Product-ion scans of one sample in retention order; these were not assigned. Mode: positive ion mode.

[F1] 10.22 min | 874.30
Mz <- c(165.0697, 166.0776, 181.1010, 182.1042, 191.0854, 194.0725, 209.0958, 210.0992, 219.0918, 226.1223)
intensity <- c(16, 19, 34, 6, 2, 9, 100, 18, 5, 10)

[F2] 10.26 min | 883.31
Mz <- c(165.0693, 166.0775, 175.1191, 181.1008, 182.1042, 194.0729, 201.0981, 209.0957, 210.0991, 226.1219)
intensity <- c(13, 21, 3, 32, 6, 8, 25, 100, 18, 12)

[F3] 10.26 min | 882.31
Mz <- c(165.0696, 166.0772, 175.1185, 181.1011, 194.0722, 201.0978, 202.1015, 209.0958, 210.0995, 226.1224)
intensity <- c(13, 18, 10, 34, 8, 58, 8, 100, 13, 9)

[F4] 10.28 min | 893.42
Mz <- c(175.1187, 181.1015, 201.0980, 202.1007, 209.0961, 693.3318, 694.3372, 803.2664, 804.7593, 893.4240)
intensity <- c(18, 2, 100, 5, 11, 7, 2, 2, 2, 26)

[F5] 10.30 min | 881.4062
Mz <- c(70.0295, 70.0658, 181.1010, 201.0986, 209.0957, 226.1221, 398.6714, 471.2657)
intensity <- c(6, 7, 33, 52, 100, 8, 5, 7)

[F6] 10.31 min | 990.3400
Mz <- c(280.8273, 330.3963, 371.1735, 561.2455, 589.2396, 651.1609, 669.1669, 703.3193, 783.2447, 890.8560)
intensity <- c(20, 20, 31, 31, 50, 26, 100, 41, 84, 27)

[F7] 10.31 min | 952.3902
Mz <- c(92.1067, 175.1185, 201.0981, 505.2924)
intensity <- c(14, 12, 100, 6)

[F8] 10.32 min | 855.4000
Mz <- c(70.0658, 92.0996, 175.1189, 201.0979, 219.2693, 271.7404, 673.5776)
intensity <- c(5, 22, 16, 100, 5, 5, 5)

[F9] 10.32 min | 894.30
Mz <- c(175.1192, 201.0979, 202.1006, 209.0959, 226.1220, 322.0113, 479.3079, 695.3271, 885.3188, 888.4765)
intensity <- c(19, 100, 3, 28, 5, 3, 3, 4, 5, 5)

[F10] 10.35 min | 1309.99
Mz <- c(204.0864, 337.2846, 367.2946, 396.1501, 479.2898, 640.3530, 641.3600, 738.3349, 837.4321, 1270.0325)
intensity <- c(100, 35, 12, 13, 29, 29, 9, 12, 9, 22)

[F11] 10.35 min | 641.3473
Mz <- c(84.0813, 130.0864, 160.0158, 187.1077, 205.1180, 321.2568, 497.3733, 542.3464, 543.3789, 544.3813)
intensity <- c(3, 6, 3, 5, 34, 3, 5, 3, 100, 36)

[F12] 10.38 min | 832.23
Mz <- c(165.0697, 166.0781, 181.1011, 182.1046, 209.0961, 210.0997, 226.1234, 527.4734, 723.0521, 724.8551)
intensity <- c(12, 20, 38, 6, 100, 11, 7, 7, 7, 8)

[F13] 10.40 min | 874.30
Mz <- c(165.0702, 166.0773, 181.1010, 182.1039, 191.0854, 194.0725, 209.0957, 210.0991, 226.1221, 816.9820)
intensity <- c(13, 20, 32, 3, 8, 8, 100, 16, 10, 2)

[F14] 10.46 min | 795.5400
Mz <- c(120.0808, 166.0772, 175.1195, 181.1013, 201.0980, 209.0964, 210.1005, 587.4360, 731.2666, 795.5399)
intensity <- c(5, 10, 24, 21, 100, 58, 6, 7, 7, 48)

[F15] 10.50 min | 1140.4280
Mz <- c(168.0655, 186.0759, 204.0863, 337.2844, 367.2960, 396.1480, 622.3489, 640.3564, 641.3667, 860.4109)
intensity <- c(11, 26, 100, 42, 25, 11, 11, 27, 9, 11)

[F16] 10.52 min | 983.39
Mz <- c(575.2604, 603.2565, 669.1664, 683.1789, 685.1796, 703.3200, 717.3356, 783.2433, 797.2594, 952.3524)
intensity <- c(79, 61, 95, 65, 99, 52, 100, 61, 68, 52)

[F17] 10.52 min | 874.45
Mz <- c(165.0699, 166.0773, 181.1009, 209.0957, 210.0987, 226.1223, 577.2411, 591.2524, 691.3194, 705.3296)
intensity <- c(14, 20, 36, 100, 18, 11, 14, 15, 8, 11)

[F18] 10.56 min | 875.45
Mz <- c(166.0771, 181.1010, 209.0959, 210.0994, 549.2460, 550.2523, 577.2388, 578.2438, 691.3187, 692.3222)
intensity <- c(22, 41, 100, 25, 48, 19, 64, 34, 52, 22)

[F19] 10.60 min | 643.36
Mz <- c(92.1071, 130.0871, 187.1075, 205.1181, 499.3906, 545.3945, 546.3980, 563.4041, 564.4091, 643.3597)
intensity <- c(8, 3, 5, 22, 3, 100, 42, 10, 3, 24)

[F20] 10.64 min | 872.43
Mz <- c(166.0775, 181.1009, 209.0958, 226.1228, 309.2783, 406.4630, 482.2691, 589.2440, 603.2515, 604.2552)
intensity <- c(12, 34, 100, 6, 8, 6, 6, 8, 10, 7)

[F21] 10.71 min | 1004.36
Mz <- c(575.2610, 603.2537, 655.1877, 665.1700, 683.1819, 684.1866, 717.3346, 718.3369, 797.2579, 1004.3718)
intensity <- c(58, 42, 38, 49, 100, 32, 61, 28, 68, 89)

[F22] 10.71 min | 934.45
Mz <- c(188.0705, 205.0975, 267.1491, 320.1242, 321.1262, 410.1700, 464.3203, 465.3243, 787.3796, 788.3854)
intensity <- c(41, 32, 40, 69, 36, 45, 100, 30, 30, 40)

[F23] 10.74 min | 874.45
Mz <- c(181.1010, 209.0959, 563.2635, 577.2767, 591.2551, 605.2718, 606.2738, 705.3322, 719.3478, 874.4463)
intensity <- c(32, 74, 33, 69, 48, 100, 37, 41, 56, 33)

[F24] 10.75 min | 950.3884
Mz <- c(848.3457, 848.8421, 849.3472, 857.3536, 857.8447, 858.3500, 941.3826, 941.8823, 942.3839, 950.3867)
intensity <- c(62, 78, 36, 34, 59, 46, 70, 95, 73, 100)

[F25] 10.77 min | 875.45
Mz <- c(181.1009, 209.0959, 563.2632, 577.2766, 591.2537, 592.2600, 605.2709, 705.3375, 706.3405, 719.3521)
intensity <- c(40, 100, 37, 36, 68, 35, 78, 42, 28, 43)

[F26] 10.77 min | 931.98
Mz <- c(188.0703, 205.0968, 219.1125, 267.1487, 295.1436, 320.1235, 366.1804, 410.1705, 786.3801, 855.4019)
intensity <- c(59, 49, 36, 49, 35, 100, 39, 59, 69, 49)

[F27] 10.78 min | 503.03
Mz <- c(172.0993, 251.0176, 252.0207, 253.0151, 254.0181, 263.0172, 265.0153, 275.0171, 428.9413, 429.9454)
intensity <- c(10, 100, 16, 91, 11, 13, 12, 8, 43, 9)

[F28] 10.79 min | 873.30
Mz <- c(165.0699, 166.0772, 181.1010, 209.0957, 226.1226, 591.2577, 605.2693, 705.3303, 719.3526, 742.2351)
intensity <- c(7, 20, 30, 100, 8, 18, 16, 13, 13, 14)

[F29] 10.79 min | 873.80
Mz <- c(165.0698, 166.0772, 181.1008, 194.0732, 209.0957, 210.0995, 226.1228, 577.2755, 591.2578, 605.2720)
intensity <- c(15, 21, 39, 8, 100, 18, 9, 8, 13, 17)

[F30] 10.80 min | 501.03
Mz <- c(172.0988, 249.0022, 251.0175, 252.0206, 263.0175, 275.0170, 313.2728, 426.9434, 427.9480, 457.9871)
intensity <- c(5, 4, 100, 13, 10, 8, 6, 21, 5, 4)

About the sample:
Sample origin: Theonella swinhoei
Mass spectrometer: Q Exactive
Preparation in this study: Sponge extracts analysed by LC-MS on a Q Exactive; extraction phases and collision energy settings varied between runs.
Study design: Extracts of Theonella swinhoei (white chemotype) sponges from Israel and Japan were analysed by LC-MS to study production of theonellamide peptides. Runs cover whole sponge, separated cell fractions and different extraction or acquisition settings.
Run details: material: sponge tissue
Data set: Theonella swinhoei (white chemotype)
Repository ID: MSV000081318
